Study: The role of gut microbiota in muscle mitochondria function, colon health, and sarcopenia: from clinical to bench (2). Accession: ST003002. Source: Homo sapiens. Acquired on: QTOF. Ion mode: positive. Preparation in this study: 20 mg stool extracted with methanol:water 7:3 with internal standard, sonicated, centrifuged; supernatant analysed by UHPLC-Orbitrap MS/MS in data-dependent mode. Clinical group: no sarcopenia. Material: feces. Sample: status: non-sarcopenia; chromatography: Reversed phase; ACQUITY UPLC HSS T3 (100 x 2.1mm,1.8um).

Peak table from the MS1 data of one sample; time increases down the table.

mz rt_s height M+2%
85.065 254 3.9e2 -
157.975 254 3.1e2 -
183.137 254 2.9e2 -
194.118 255 4.9e2 -
526.282 255 4.8e2 -
141.091 255 4.0e2 -
102.969 255 3.8e2 -
383.205 255 3.3e2 -
253.143 255 7.0e2 -
99.980 255 4.3e2 -
311.146 255 4.0e2 -
652.872 256 5.2e2 -
357.095 256 4.2e2 -
467.301 256 4.2e2 -
207.099 256 3.8e2 -
332.206 256 3.0e2 -
130.159 256 2.4e2 -
141.023 256 6.1e2 -
650.394 256 4.6e2 -
182.049 256 4.5e2 -
98.962 256 3.2e2 -
223.025 257 3.8e2 -
183.102 257 3.4e2 -
299.011 257 3.2e2 -
262.982 257 3.0e2 -
142.976 257 7.7e2 -
334.164 257 6.6e2 -
339.120 257 4.9e2 -
672.408 258 4.8e2 -
365.194 258 3.7e2 -
383.216 258 8.2e2 -
337.162 258 5.8e2 -
674.886 259 5.1e2 -
468.249 259 4.1e2 -
405.245 259 3.3e2 -
489.313 259 4.9e2 -
672.909 259 3.9e2 -
94.041 259 3.6e2 -
83.086 260 6.2e2 -
205.049 260 9.7e2 -
349.237 260 4.8e2 -
694.421 262 5.1e2 -
264.076 262 4.9e2 -
696.900 262 4.6e2 -
276.139 262 9.0e2 -
57.071 262 5.4e2 -
245.124 262 3.7e2 -
55.055 263 5.7e2 -
101.096 263 6.6e2 -
337.171 263 6.5e2 -
359.157 263 5.5e2 -
511.327 263 4.5e2 -
343.103 263 3.9e2 -
716.434 264 5.7e2 -
201.087 264 4.9e2 -
718.912 264 4.2e2 -
430.331 264 6.2e2 -
408.274 265 6.7e2 -
341.280 265 6.6e2 -
470.264 265 1.0e3 -
261.148 266 5.0e2 -
740.925 266 4.7e2 -
738.446 266 4.2e2 -
95.086 266 3.1e2 -
332.206 266 2.4e2 -
319.153 266 6.6e2 -
357.179 266 4.1e2 -
627.239 266 3.3e2 -
210.112 267 1.0e3 -
335.196 267 8.6e2 -
136.075 267 5.1e2 -
377.144 267 4.1e2 -
361.091 267 8.5e2 -
375.188 267 6.0e2 -
609.326 267 3.2e2 -
349.200 267 2.9e2 -
528.297 268 6.7e2 -
760.459 268 4.4e2 -
762.938 268 3.5e2 -
130.160 268 2.8e2 -
291.195 268 2.8e2 -
355.185 268 5.9e2 -
134.091 269 4.3e2 -
157.975 269 3.2e2 -
495.282 269 5.8e2 -
135.098 269 5.5e2 -
162.087 269 5.4e2 -
315.085 269 5.1e2 -
472.292 269 5.1e2 -
98.962 269 3.1e2 -
163.093 270 8.2e2 -
160.991 270 4.0e2 -
306.264 270 6.7e2 -
782.473 270 4.3e2 -
784.950 270 3.1e2 -
315.150 271 9.0e2 -
431.316 271 8.5e2 -
349.198 271 2.9e2 -
383.205 271 4.5e2 -
314.159 272 1.0e3 -
339.189 272 6.1e2 -
211.170 272 3.8e2 -
420.274 272 3.7e2 -
253.178 272 2.7e2 -
99.044 272 3.9e2 -
104.993 272 3.8e2 -
221.115 273 4.9e2 -
175.149 273 4.9e2 -
307.156 273 3.0e2 -
331.168 273 6.7e2 -
227.127 273 4.0e2 -
241.143 273 3.3e2 -
291.196 273 3.2e2 -
363.178 273 2.7e2 -
418.212 274 4.6e2 -
494.292 274 4.3e2 -
387.135 274 3.9e2 -
444.311 274 3.4e2 -
367.209 274 8.3e2 -
127.075 274 3.8e2 -
123.081 274 3.0e2 -
338.136 275 9.0e2 -
82.998 275 4.3e2 -
295.153 275 9.0e2 -
373.172 275 7.6e2 -
337.162 275 4.4e2 -
309.168 275 3.8e2 -
365.193 275 3.7e2 -
199.133 275 2.9e2 -
339.178 275 2.9e2 -
224.091 276 4.2e2 -
113.060 276 3.6e2 -
277.142 276 7.1e2 -
301.118 276 5.4e2 -
197.153 276 3.4e2 -
318.140 276 2.7e2 -
237.185 277 6.2e2 -
216.033 277 5.9e2 -
257.009 277 4.7e2 -
345.179 277 4.5e2 -
175.006 277 4.3e2 -
235.027 277 4.0e2 -
133.086 277 3.9e2 -
325.200 277 3.6e2 -
145.123 277 3.1e2 -
337.125 277 2.6e2 -
341.147 277 1.1e3 -
323.193 277 6.3e2 -
149.060 277 4.6e2 -
147.081 277 3.3e2 -
151.096 278 1.1e3 -
224.185 278 5.9e2 -
245.115 278 5.0e2 -
95.086 278 4.3e2 -
255.159 278 3.7e2 -
351.214 278 2.6e2 -
390.285 279 5.6e2 -
213.149 279 4.8e2 -
95.049 279 3.5e2 -
623.342 279 8.1e2 -
235.132 279 5.1e2 -
267.158 280 4.6e2 -
369.202 280 9.3e2 -
528.298 280 7.9e2 -
200.128 280 6.6e2 -
323.186 280 4.0e2 -
332.207 280 3.3e2 -
83.086 280 2.3e2 -
290.154 281 8.0e2 -
251.164 281 6.6e2 -
408.165 281 6.3e2 -
291.157 281 4.8e2 -
127.016 281 5.2e2 -
205.060 282 1.1e3 -
155.047 282 7.4e2 -
615.313 283 1.0e3 -
317.152 283 5.0e2 -
336.253 284 6.8e2 -
267.120 285 4.7e2 -
319.164 285 9.8e2 -
341.147 285 4.6e2 -
301.104 287 6.5e2 -
492.367 287 6.0e2 -
495.258 288 6.1e2 -
512.285 288 3.6e2 -
624.347 288 2.7e2 -
641.352 289 9.7e2 -
353.207 289 8.4e2 -
359.133 289 7.8e2 -
196.096 289 6.8e2 -
663.334 289 6.8e2 -
180.102 289 4.7e2 -
305.185 289 2.6e2 -
352.248 290 6.5e2 -
420.274 290 4.2e2 -
104.993 290 4.1e2 -
338.968 290 3.1e2 -
570.307 291 9.0e2 -
430.330 291 7.3e2 -
490.352 291 3.1e2 -
